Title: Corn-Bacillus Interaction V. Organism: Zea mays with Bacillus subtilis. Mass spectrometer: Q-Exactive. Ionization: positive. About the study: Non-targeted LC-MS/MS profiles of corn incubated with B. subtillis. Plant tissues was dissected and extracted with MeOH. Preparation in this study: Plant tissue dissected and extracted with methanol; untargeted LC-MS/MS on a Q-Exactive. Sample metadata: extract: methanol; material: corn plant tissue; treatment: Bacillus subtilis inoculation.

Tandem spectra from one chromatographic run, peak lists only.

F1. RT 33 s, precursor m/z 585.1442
149.0210:16 185.0448:6 311.0732:100 312.0763:15 313.0886:9

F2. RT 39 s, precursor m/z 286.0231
130.9819:9 155.0017:18 157.0173:4 158.9967:8 164.0342:8 168.9813:5 173.0123:30 175.0281:10 182.9966:7 186.9915:21 191.0226:4 196.9927:4 201.0070:25 205.0021:12 219.0179:42 226.9860:7 237.0284:10 244.9968:69 246.0001:6 263.0073:100 264.0109:10 281.0174:4

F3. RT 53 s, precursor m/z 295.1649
81.0712:65 83.0869:52 86.0978:39 93.0714:25 95.0870:65 97.1026:66 99.0818:23 107.0872:30 109.1030:45 121.1032:30 133.1033:30 135.0464:100 135.1190:28 147.1193:29 149.1352:26 177.0578:24 232.9329:49 234.1176:33 245.2311:76 246.2351:23 250.9438:48 263.2427:36

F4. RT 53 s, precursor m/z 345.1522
85.0292:1 113.0248:2 136.0396:6 137.0440:1 138.0567:2 142.0334:1 164.0343:24 165.0381:9 165.0906:2 166.0508:3 169.0509:1 170.0270:5 182.0477:4 183.0506:1 183.0665:1 183.1006:1 196.0428:5 203.0533:4 210.0249:3 242.0484:5 327.1456:1 345.1525:100

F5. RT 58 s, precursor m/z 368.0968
85.0290:4 85.0656:4 140.0695:3 143.1083:5 153.0926:4 162.0563:3 171.1040:11 185.0422:29 206.0426:100 207.0129:3 207.0479:8 207.0659:12 278.6899:3 326.1816:3 368.0956:61

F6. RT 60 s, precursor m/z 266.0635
136.0774:4 147.0441:55 148.0482:7 160.0393:4 188.0348:4 204.0752:3 204.1021:100 205.1053:14 234.0374:12 248.0568:5 266.0634:42

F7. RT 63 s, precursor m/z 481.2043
140.0683:15 188.0716:5 259.1207:6 277.1291:68 278.1365:11 302.1243:29 303.1326:8 319.1515:100 320.1533:20 481.2043:30

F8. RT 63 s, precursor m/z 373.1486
124.0407:3 127.0391:100 166.0520:7 182.0477:6 194.0449:39 211.0751:4 211.0976:20 213.0738:11 213.1131:5 373.1485:48

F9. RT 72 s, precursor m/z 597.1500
98.9763:3 116.9870:4 170.9980:4 185.0436:3 201.0092:3 219.0178:67 220.0238:6 237.0282:88 238.0342:4 313.0587:29 314.0666:7 331.0759:10 341.0547:100 341.1232:3 342.0580:18 359.0715:10 363.0643:3

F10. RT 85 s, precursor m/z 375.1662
85.0293:4 86.0974:5 97.0291:2 127.0390:44 128.0437:3 140.0703:2 177.0563:2 199.1837:1 211.0962:2 212.0996:2 213.0742:13 213.1100:17 290.7648:1 331.1103:2 375.1636:100

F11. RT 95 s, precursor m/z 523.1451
82.1112:2 197.0809:7 205.0504:21 206.0534:2 248.0567:7 266.0680:7 267.0844:13 279.0512:7 280.0786:32 281.0856:3 359.1358:2 360.1430:7 456.8892:2 523.1418:100

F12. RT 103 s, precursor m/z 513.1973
140.0682:82 141.0716:8 205.0471:7 250.0855:6 251.0922:5 285.0940:9 513.1959:100

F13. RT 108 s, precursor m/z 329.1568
85.0293:1 86.0974:1 89.0608:1 103.0396:1 120.0808:4 124.0870:3 127.0399:1 133.0648:9 151.0769:1 165.1137:4 166.0500:3 167.0558:1 167.0717:1 177.0572:1 203.0526:16 204.0594:1 207.1270:3 208.0626:1 209.0816:2 309.0571:1 327.0697:1 329.1567:100

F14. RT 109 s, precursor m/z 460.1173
85.0286:11 86.0971:2 97.0292:2 99.0448:2 119.1083:5 127.0402:2 140.0701:24 145.0512:5 192.0392:30 193.0469:10 196.0629:2 224.0591:50 225.0624:7 287.0460:2 298.0609:7 299.1514:2 347.0986:2 429.1086:3 447.3518:2 460.1213:100

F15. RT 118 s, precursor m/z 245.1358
86.0965:10 87.0999:1 124.0870:1 245.1358:100

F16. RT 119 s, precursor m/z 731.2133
150.0549:10 166.0498:24 178.0498:100 179.0532:10 194.0447:28 196.0603:25 212.0552:12

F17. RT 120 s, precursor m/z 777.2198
95.0491:3 110.0601:4 123.0440:5 137.0471:5 138.0551:4 153.0544:6 166.0499:87 167.0533:8 181.0368:12 194.0447:100 195.0482:11 196.0604:59 197.0638:6 212.0552:36 213.0588:4 224.0553:92 225.0591:11 242.0657:21

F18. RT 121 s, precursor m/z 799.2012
185.0420:84 186.0456:6 191.0552:13 203.0525:18 209.9848:3 218.0426:4 231.0475:50 232.0508:4 246.0368:3 266.9821:3 396.0902:15 409.0987:4 426.1006:100 427.1037:19 495.0837:3

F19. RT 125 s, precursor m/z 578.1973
130.0667:4 138.0549:3 140.0706:9 145.0779:4 150.0551:5 157.0761:28 158.0798:4 203.0814:100 204.0849:16 214.0710:7 325.1178:13 326.1212:4 342.1449:27 343.1479:7

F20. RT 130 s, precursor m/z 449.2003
209.0807:5 215.1255:12 287.1461:100 288.1494:16 289.1397:4 449.1989:24

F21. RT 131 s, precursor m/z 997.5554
98.0963:4 155.1178:8 214.1914:3 229.2021:4 251.0702:5 265.0854:15 450.2377:3 464.2554:4 493.2807:100 494.2838:35 505.2797:7

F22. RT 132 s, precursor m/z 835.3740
98.0964:5 100.0757:4 155.1179:9 214.1915:4 229.2023:6 251.0701:6 265.0856:17 450.2382:4 464.2540:6 493.2808:100 494.2838:36 495.2876:4

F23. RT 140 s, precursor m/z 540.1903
93.0336:12 106.0413:9 121.0648:14 125.0597:7 149.0598:41 150.0632:4 153.0910:14 177.0547:34 178.0582:3 181.0859:30 182.0893:4 209.0809:100 210.0843:13 223.0424:6

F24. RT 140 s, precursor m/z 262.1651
84.9598:100 85.0293:6 102.9704:19 120.9809:10 166.0518:5

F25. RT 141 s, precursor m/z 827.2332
95.0103:13 96.0182:16 97.0260:15 113.0209:18 125.0209:13 127.0365:13 128.0444:14 141.0522:14 157.0471:19 158.0551:10 169.0471:30 185.0420:36 186.0496:13 230.0423:13 231.0474:33 246.0370:31 260.0525:9 266.9821:14 379.0873:41 409.0979:100 410.1027:33 440.1162:27

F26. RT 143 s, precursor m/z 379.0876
83.0105:21 95.0104:51 96.0182:46 97.0260:62 107.0105:9 111.0419:9 113.0209:52 114.0291:15 125.0209:38 127.0366:35 128.0445:21 139.0367:14 141.0522:61 155.0316:8 156.0394:8 157.0473:47 158.0552:9 169.0471:100 185.0422:8 186.0498:11 216.0271:9 379.0878:21

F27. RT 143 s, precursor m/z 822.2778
137.0473:4 153.0546:7 166.0499:35 167.0536:3 181.0370:12 194.0448:10 196.0605:100 197.0639:9 224.0555:37 225.0618:11 226.0709:8 256.0814:24

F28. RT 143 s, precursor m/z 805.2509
123.0442:4 137.0472:4 138.0551:4 147.0440:4 153.0546:6 166.0500:100 167.0535:9 181.0370:11 194.0449:25 195.0508:5 196.0605:69 197.0639:7 224.0555:18 225.0627:6 226.0712:9 256.0813:5 447.3471:4

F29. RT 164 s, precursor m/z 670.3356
119.0505:3 147.0441:100 148.0494:9 177.0560:3 203.1206:5 204.1023:39 205.1069:4 274.1950:4 292.2040:5 438.2478:3 524.3055:4 670.3312:33

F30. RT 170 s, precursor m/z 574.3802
85.0291:5 99.0809:4 109.0296:4 115.0768:11 117.0910:100 118.0952:10 121.0290:3 140.0681:75 175.1329:50 193.1480:3 233.1790:13 251.1870:4 367.2690:63 368.2798:16 369.2798:3 447.3485:5 471.8787:3 552.9995:3

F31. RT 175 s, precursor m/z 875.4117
84.0816:10 98.0970:4 119.0504:10 147.0441:100 148.0493:10 175.0418:9 177.0571:11 204.1024:21 207.0654:46 208.0711:5 301.1570:3 820.3797:11 832.3764:5 833.3821:3 875.4056:33

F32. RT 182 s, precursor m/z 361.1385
85.0292:4 89.0603:4 214.0528:5 241.0973:18 269.0917:16 270.1022:5 273.1274:10 274.1114:10 301.0866:6 301.1176:100 302.1210:20

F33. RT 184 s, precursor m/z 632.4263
85.0292:3 115.0767:9 117.0910:100 118.0952:4 127.0401:4 140.0698:8 175.1329:41 176.1375:3 233.1779:14 251.1876:8 367.2765:4 425.3101:33 426.3198:5 447.3528:5

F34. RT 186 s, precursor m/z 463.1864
81.0706:3 87.0446:3 99.0447:3 109.0198:2 109.0294:3 109.1021:3 121.1021:3 123.1184:2 127.0394:3 159.1027:3 173.0987:3 181.1248:5 248.7338:3 267.1627:3 267.1967:3 308.1037:3 314.8612:2 448.2195:3 463.1839:100

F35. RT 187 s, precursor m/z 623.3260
389.2512:66 390.2560:11 461.2720:100 462.2753:32 551.3054:19 552.3098:9 623.3256:69

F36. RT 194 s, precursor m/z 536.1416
85.0291:3 89.0604:3 95.0498:4 109.0293:5 110.0606:5 123.0451:3 127.0405:10 133.0876:4 147.0456:4 149.0255:15 149.0490:3 151.0392:34 166.0500:100 167.0556:11 169.0519:3 194.0479:12 287.0587:4

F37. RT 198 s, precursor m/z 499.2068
85.0291:5 109.0294:3 114.0079:2 140.0690:5 266.7211:3 319.2327:3 337.2034:3 383.1282:4 423.1760:3 499.2056:100

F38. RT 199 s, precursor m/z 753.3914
146.0607:3 147.0458:3 177.0556:4 264.3247:2 343.7561:3 439.6707:2 447.2993:5 450.3274:2 609.3533:3 691.4023:12 692.4021:4 693.3706:3 740.0380:2 753.3878:100

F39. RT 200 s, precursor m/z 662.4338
99.0814:4 101.0963:4 115.0753:10 117.0911:100 118.0945:6 175.1330:43 176.1364:5 233.1747:17 251.1852:4 291.2167:5 309.2270:4 447.3463:8 483.3529:11 484.3561:4

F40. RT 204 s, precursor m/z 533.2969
147.0454:7 221.2650:5 281.1580:6 287.0590:21 466.7166:6 533.2949:100

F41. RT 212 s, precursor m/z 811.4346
152.9551:4 158.1889:4 177.0566:5 184.0754:6 213.1656:5 243.7840:5 403.9842:5 428.4243:5 749.4432:21 772.6534:5 811.4279:100

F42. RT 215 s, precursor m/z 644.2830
89.0604:3 119.0502:6 147.0439:100 148.0485:9 166.0518:3 177.0546:28 177.0923:5 178.0591:4 181.0518:14 184.0631:11 191.0720:5 204.1043:6 207.0671:4 234.1151:15 322.2155:3 371.1125:81 372.1171:17 387.1504:11 468.2586:15 480.2510:7 498.2624:19 499.2650:5

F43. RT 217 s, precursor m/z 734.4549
103.0753:12 117.0909:10 131.0703:100 132.0752:6 175.1328:4 189.1147:6 447.3456:4

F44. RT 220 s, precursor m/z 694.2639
105.0710:7 133.0662:8 162.0242:7 165.0932:8 179.0491:10 193.0859:100 194.0893:11 308.0902:13

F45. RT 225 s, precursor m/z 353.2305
81.0706:1 93.0705:1 95.0860:1 119.0507:2 137.0613:1 147.0440:20 148.0880:2 163.1133:1 230.1402:7 231.1454:2 308.9041:2 321.0795:2 323.0941:1 335.2234:1 353.2298:100

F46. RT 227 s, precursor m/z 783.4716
86.0965:10 184.0734:100 185.0795:6 205.0493:4 783.4713:57

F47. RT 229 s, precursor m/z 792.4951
103.0753:12 117.0910:10 131.0703:100 132.0735:6 175.1331:4 189.1120:7 447.3454:4

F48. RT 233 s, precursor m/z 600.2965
79.0551:4 81.0700:7 93.0709:4 95.0864:4 107.0866:5 109.1023:4 168.0867:5 224.1144:5 231.0472:5 242.1205:17 270.1023:6 275.2012:6 282.1514:16 344.1407:11 350.2149:14 368.2261:5 384.1715:13 385.1833:4 453.1812:4 453.2417:100 454.2450:31 455.2436:6

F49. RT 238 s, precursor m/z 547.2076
91.0550:4 119.0490:13 147.0441:100 148.0473:10 323.1336:3 336.1047:4 351.1225:8 383.1497:12 384.1607:4

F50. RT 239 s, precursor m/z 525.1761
91.0550:6 102.0922:5 103.0401:4 119.0505:15 140.0689:4 147.0441:100 148.0491:14 179.0726:17 181.0495:32 207.0653:50 208.0712:5 241.0877:3 301.1082:5 329.1013:29 330.1071:8 331.0847:4 333.1330:19 361.1352:13

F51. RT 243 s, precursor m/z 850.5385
103.0753:14 117.0911:12 131.0703:100 132.0738:8 147.0463:4 175.1350:4 189.1150:6 447.3526:4 575.5131:5

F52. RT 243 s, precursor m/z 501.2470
80.0552:5 103.0399:5 131.0716:5 185.0448:22 210.0754:4 266.8329:5 391.2486:6 417.9349:6 501.2458:100

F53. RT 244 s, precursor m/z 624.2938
87.0627:5 119.0502:11 121.0663:8 133.0875:9 140.0690:8 147.0440:100 149.0617:27 177.0563:23 181.0881:22 184.0737:52 207.1034:6 209.0806:64 264.8106:6 293.9977:6 351.2032:8 385.1356:9 417.1618:28 430.0988:7 495.2520:81 496.2548:11 590.8665:7 624.2878:57

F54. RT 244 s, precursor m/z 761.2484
119.0506:6 147.0441:100 148.0476:11 181.0497:11 184.0735:16 191.0730:4 207.0655:10 371.1125:21 372.1239:6

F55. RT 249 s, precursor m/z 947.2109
109.0285:28 145.0284:22 177.0546:100 182.9970:15 201.0071:20 225.0107:11 243.0177:19 251.0262:10 267.0219:10 269.0325:39 275.0222:26 287.0443:28 293.0323:35 311.0475:11 335.0490:12 377.0546:19 387.0596:15 405.0570:10 419.0663:29 437.0832:11 553.1025:36 554.1088:14

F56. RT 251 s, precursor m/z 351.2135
83.9217:1 90.9769:9 91.8913:1 95.0863:1 123.1178:2 123.9357:1 124.0875:3 191.0730:4 202.1093:1 230.1407:10 233.0997:1 261.0941:4 278.0989:1 282.9078:1 289.0906:4 293.1194:2 306.0908:1 319.1020:1 321.1123:10 329.1325:1 335.2268:1 351.2144:100

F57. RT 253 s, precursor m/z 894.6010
115.0762:13 117.0910:100 118.0954:4 147.0443:23 148.0495:5 175.1330:43 216.0038:4 233.1763:12 312.3289:4 427.1080:4 447.3530:7 458.4178:5 596.1629:4 602.9200:4 738.5506:4 780.5089:4

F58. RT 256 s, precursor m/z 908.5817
103.0765:14 109.0298:3 117.0923:12 127.0405:5 131.0704:100 147.0457:16 177.0565:14 189.1139:4 447.3528:4

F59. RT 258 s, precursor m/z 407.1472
80.9484:5 184.0495:48 185.0569:20 215.0678:100 216.0714:11

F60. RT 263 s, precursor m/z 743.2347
91.0544:6 107.0504:8 119.0491:13 147.0441:100 148.0494:10 167.0704:39 168.0759:4 181.0495:32 201.0545:10 205.0895:4 233.0807:14 261.0755:10 387.1439:25 388.1492:7 415.1388:27 416.1448:7 601.5242:3
